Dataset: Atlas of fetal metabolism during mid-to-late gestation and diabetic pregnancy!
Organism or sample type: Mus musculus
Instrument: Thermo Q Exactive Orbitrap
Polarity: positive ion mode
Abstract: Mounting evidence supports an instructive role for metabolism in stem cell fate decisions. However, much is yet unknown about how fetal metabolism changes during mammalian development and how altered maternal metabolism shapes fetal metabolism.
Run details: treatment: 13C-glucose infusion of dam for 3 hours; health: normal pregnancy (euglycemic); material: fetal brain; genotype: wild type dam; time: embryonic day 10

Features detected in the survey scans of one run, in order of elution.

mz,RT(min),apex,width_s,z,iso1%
98.984,8.06,2.5e5,16,-,-
148.055,8.06,1.9e5,22,-,-
148.041,8.06,1.4e5,22,-,-
91.784,8.06,1.0e5,19,-,-
80.973,8.06,9.9e4,12,-,-
263.054,8.06,9.6e4,53,-,-
469.659,8.06,8.3e4,16,-,-
104.106,8.06,6.5e4,15,-,-
150.061,8.06,4.0e4,15,-,-
104.062,8.06,3.9e4,25,-,-
71.071,8.06,2.5e4,25,-,-
148.012,8.11,2.5e5,28,-,-
367.158,8.11,1.7e5,13,-,-
378.123,8.11,1.7e5,16,-,-
246.079,8.11,1.4e5,40,-,-
386.112,8.11,1.0e5,13,-,-
367.220,8.11,7.1e4,19,-,-
351.109,8.11,6.9e4,16,-,-
149.016,8.11,6.5e4,28,-,-
318.047,8.11,6.0e4,19,-,-
85.048,8.11,3.6e4,40,-,-
222.029,8.16,2.4e5,31,-,-
297.588,8.16,1.8e5,22,-,-
168.044,8.16,1.6e5,22,-,-
159.076,8.16,1.4e5,34,-,-
264.047,8.16,1.1e5,53,-,-
285.119,8.16,9.9e4,19,-,-
359.168,8.16,9.4e4,16,-,-
301.127,8.16,8.0e4,13,-,-
473.137,8.16,5.0e4,34,-,-
367.125,8.21,2.6e5,9,-,-
136.051,8.21,1.9e5,10,-,-
402.154,8.21,1.7e5,22,1,38
381.102,8.21,9.9e4,13,-,-
417.142,8.21,6.5e4,25,-,-
250.093,8.21,4.4e4,13,-,-
100.076,8.21,3.1e4,60,-,-
158.045,8.27,2.1e5,19,-,-
184.011,8.27,2.1e5,35,-,-
373.163,8.27,1.8e5,19,-,-
428.178,8.27,1.3e5,16,-,-
249.053,8.27,1.1e5,19,-,-
263.049,8.27,1.0e5,50,-,-
404.161,8.27,9.6e4,28,-,-
148.080,8.27,9.2e4,22,-,-
162.131,8.27,8.0e4,16,-,-
284.032,8.27,7.4e4,16,-,-
162.099,8.27,6.3e4,13,-,-
116.034,8.27,5.5e4,19,-,-
198.037,8.27,5.2e4,13,-,-
237.196,8.27,4.3e4,16,-,-
264.054,8.27,4.0e4,32,-,-
106.087,8.27,3.6e4,132,-,-
166.107,8.27,3.0e4,81,-,-
156.128,8.32,1.0e5,16,-,-
378.069,8.32,8.5e4,9,-,-
88.113,8.32,7.2e4,22,-,-
156.083,8.32,7.2e4,19,-,-
137.055,8.32,6.6e4,22,-,-
158.081,8.32,5.9e4,57,-,-
271.103,8.32,4.4e4,12,-,-
302.063,8.32,4.2e4,16,-,-
88.040,8.32,3.6e4,22,-,-
616.176,8.32,3.1e4,41,-,-
423.182,8.32,2.8e4,38,-,-
195.003,8.37,8.5e4,12,-,-
176.031,8.37,7.9e4,19,-,-
156.070,8.37,7.5e4,19,-,-
560.078,8.37,7.1e4,16,-,-
365.105,8.37,5.3e4,16,-,-
318.129,8.37,4.9e4,44,1,35
356.086,8.37,4.5e4,19,-,-
238.092,8.37,4.4e4,25,-,-
156.090,8.37,2.9e4,16,-,-
456.200,8.37,2.7e4,16,-,-
112.051,8.37,2.0e4,38,-,-
134.081,8.37,1.9e4,38,-,-
431.072,8.42,1.1e5,16,-,-
340.027,8.42,8.1e4,32,-,-
156.056,8.42,8.0e4,13,-,-
156.082,8.42,6.6e4,19,-,-
417.090,8.42,6.0e4,13,-,-
190.047,8.42,5.8e4,13,-,-
164.055,8.42,5.6e4,16,-,-
282.118,8.42,5.3e4,16,-,-
186.160,8.42,3.6e4,22,-,-
116.107,8.42,2.9e4,29,-,-
359.096,8.42,2.6e4,16,-,-
156.050,8.42,2.5e4,32,-,-
310.113,8.42,2.5e4,16,-,-
101.071,8.42,2.4e4,136,-,-
156.085,8.42,2.2e4,32,-,-
246.133,8.42,1.7e4,160,-,-
373.111,8.47,5.0e4,13,-,-
384.056,8.47,4.3e4,13,-,-
262.039,8.47,3.8e4,16,-,-
212.117,8.47,3.3e4,25,-,-
172.072,8.47,3.1e4,19,-,-
455.075,8.47,2.9e4,19,-,-
196.080,8.47,2.4e4,105,-,-
174.112,8.47,2.1e4,479,-,-
324.149,8.47,1.9e4,32,-,-
505.026,8.47,1.8e4,16,-,-
304.248,8.47,1.7e4,149,-,-
343.123,8.47,1.7e4,16,-,-
165.068,8.47,1.3e4,32,-,-
218.138,8.47,1.1e4,430,-,-
212.013,8.53,2.1e5,41,1,7
445.060,8.53,1.8e5,19,1,10
212.086,8.53,1.4e5,61,-,-
216.014,8.53,1.1e5,22,-,-
656.097,8.53,8.5e4,16,-,-
212.123,8.53,7.2e4,22,-,-
325.043,8.53,6.2e4,19,-,-
606.144,8.53,4.7e4,16,-,-
249.999,8.53,3.8e4,22,-,-
275.039,8.53,2.9e4,19,-,-
487.154,8.53,2.7e4,13,-,-
291.016,8.53,2.4e4,13,-,-
316.161,8.53,2.3e4,32,-,-
634.166,8.53,2.1e4,13,-,-
342.069,8.53,1.9e4,13,-,-
210.061,8.53,1.8e4,48,-,-
470.143,8.53,1.3e4,13,-,-
118.052,8.53,1.3e4,65,-,-
173.117,8.53,1.1e4,216,-,-
290.020,8.58,2.4e5,19,-,-
168.029,8.58,2.1e5,19,1,8
819.123,8.58,1.8e5,19,1,37
213.040,8.58,1.5e5,19,-,-
483.045,8.58,1.0e5,19,-,-
639.072,8.58,8.0e4,16,-,-
315.106,8.58,8.0e4,16,-,-
845.150,8.58,7.4e4,13,-,-
215.094,8.58,6.4e4,156,-,-
614.108,8.58,5.7e4,19,1,35
184.053,8.58,5.3e4,25,-,-
195.016,8.58,4.8e4,19,-,-
628.125,8.58,4.6e4,19,1,45
519.126,8.58,3.9e4,19,-,-
841.105,8.58,3.5e4,16,-,-
180.087,8.58,2.7e4,68,-,-
133.080,8.58,2.6e4,64,-,-
676.069,8.58,2.5e4,13,-,-
176.066,8.58,2.4e4,16,-,-
519.178,8.58,2.1e4,32,-,-
316.065,8.58,2.1e4,19,-,-
138.055,8.58,2.0e4,25,-,-
201.160,8.58,1.2e4,150,-,-
177.148,8.58,1.1e4,475,-,-
204.086,8.63,1.8e5,19,-,-
114.066,8.63,1.6e5,101,-,-
191.066,8.63,1.5e5,19,-,-
212.084,8.63,1.4e5,146,-,-
212.077,8.63,1.2e5,28,-,-
212.179,8.63,9.2e4,48,-,-
212.052,8.63,8.0e4,19,-,-
212.081,8.63,5.3e4,38,-,-
630.071,8.63,4.9e4,22,-,-
227.223,8.63,4.6e4,32,-,-
613.105,8.63,4.6e4,22,-,-
615.153,8.63,4.1e4,19,-,-
260.053,8.63,3.8e4,16,-,-
257.042,8.63,3.2e4,22,-,-
431.046,8.63,3.0e4,22,-,-
228.196,8.63,2.9e4,485,-,-
382.148,8.63,2.6e4,13,-,-
631.135,8.63,2.6e4,16,-,-
255.064,8.63,2.4e4,10,-,-
148.034,8.63,2.3e4,16,-,-
172.097,8.63,2.3e4,495,-,-
237.996,8.63,2.2e4,19,-,-
170.117,8.63,2.1e4,485,-,-
175.082,8.63,2.1e4,19,-,-
256.263,8.63,2.0e4,173,-,-
422.035,8.63,2.0e4,13,-,-
171.005,8.63,1.9e4,16,-,-
433.053,8.63,1.9e4,16,-,-
197.038,8.63,1.7e4,25,-,-
189.113,8.63,1.5e4,153,-,-
325.143,8.63,1.2e4,72,-,-
439.210,8.63,1.1e4,19,-,-
226.155,8.63,9.1e3,16,-,-
235.092,8.69,2.4e5,22,1,12
272.087,8.69,1.5e5,22,1,9
564.097,8.69,1.2e5,13,-,-
212.015,8.69,1.1e5,22,-,-
212.008,8.69,9.6e4,16,-,-
146.027,8.69,8.9e4,35,-,-
122.081,8.69,6.9e4,488,-,-
156.054,8.69,6.2e4,16,-,-
156.129,8.69,5.8e4,35,-,-
382.200,8.69,3.0e4,32,-,-
290.098,8.69,2.7e4,25,-,-
342.202,8.69,1.6e4,32,-,-
284.197,8.69,1.4e4,32,-,-
284.294,8.69,1.3e4,69,-,-
375.043,8.74,1.0e5,16,-,-
309.165,8.74,5.9e4,16,-,-
749.107,8.74,5.6e4,16,-,-
